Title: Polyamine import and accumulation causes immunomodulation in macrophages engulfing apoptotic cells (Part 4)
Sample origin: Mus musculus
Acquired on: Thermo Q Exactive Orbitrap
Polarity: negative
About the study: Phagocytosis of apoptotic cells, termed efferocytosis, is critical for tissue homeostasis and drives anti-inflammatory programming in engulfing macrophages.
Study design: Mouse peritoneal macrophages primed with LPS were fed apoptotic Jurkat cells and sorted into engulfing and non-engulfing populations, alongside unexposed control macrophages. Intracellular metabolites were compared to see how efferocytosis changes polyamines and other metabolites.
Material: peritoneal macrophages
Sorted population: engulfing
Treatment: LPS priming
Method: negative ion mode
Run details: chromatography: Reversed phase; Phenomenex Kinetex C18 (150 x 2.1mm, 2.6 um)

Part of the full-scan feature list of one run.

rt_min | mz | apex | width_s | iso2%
0.85 | 141.028 | 3.9e4 | 5 | -
0.85 | 731.012 | 3.8e4 | 10 | -
0.85 | 866.984 | 3.0e4 | 4 | -
0.85 | 195.983 | 2.3e4 | 8 | -
0.85 | 972.952 | 2.2e4 | 6 | -
0.85 | 198.074 | 2.1e4 | 2 | -
0.85 | 212.090 | 2.1e4 | 3 | -
0.85 | 834.956 | 1.6e4 | 4 | -
0.86 | 620.978 | 1.1e5 | 9 | -
0.86 | 345.983 | 4.6e4 | 10 | -
0.86 | 780.988 | 4.5e4 | 6 | -
0.86 | 846.942 | 4.3e4 | 11 | -
0.86 | 427.986 | 3.6e4 | 13 | -
0.86 | 798.999 | 3.0e4 | 9 | -
0.86 | 673.995 | 3.0e4 | 8 | -
0.86 | 795.990 | 1.9e4 | 3 | -
0.86 | 794.929 | 2.3e4 | 5 | -
0.87 | 606.963 | 6.8e4 | 9 | -
0.87 | 770.965 | 3.1e4 | 7 | -
0.87 | 822.981 | 3.1e4 | 3 | -
0.87 | 928.943 | 3.0e4 | 10 | -
0.87 | 756.951 | 2.3e4 | 3 | -
0.87 | 630.922 | 2.2e4 | 6 | -
0.87 | 390.982 | 2.0e4 | 4 | -
0.87 | 456.972 | 1.4e5 | 13 | -
0.87 | 538.975 | 1.3e5 | 10 | -
0.87 | 494.969 | 1.3e5 | 10 | -
0.87 | 374.968 | 1.3e5 | 15 | -
0.87 | 576.972 | 9.0e4 | 9 | -
0.87 | 696.952 | 8.1e4 | 13 | -
0.87 | 524.959 | 6.7e4 | 8 | -
0.87 | 360.953 | 6.1e4 | 12 | -
0.87 | 442.956 | 5.7e4 | 10 | -
0.87 | 688.964 | 5.7e4 | 8 | -
0.87 | 764.939 | 4.3e4 | 12 | -
0.87 | 592.947 | 3.3e4 | 6 | -
0.87 | 862.918 | 2.7e4 | 1 | -
0.87 | 704.939 | 2.5e4 | 3 | -
0.87 | 622.935 | 1.9e4 | 2 | -
0.87 | 564.989 | 1.5e4 | 3 | -
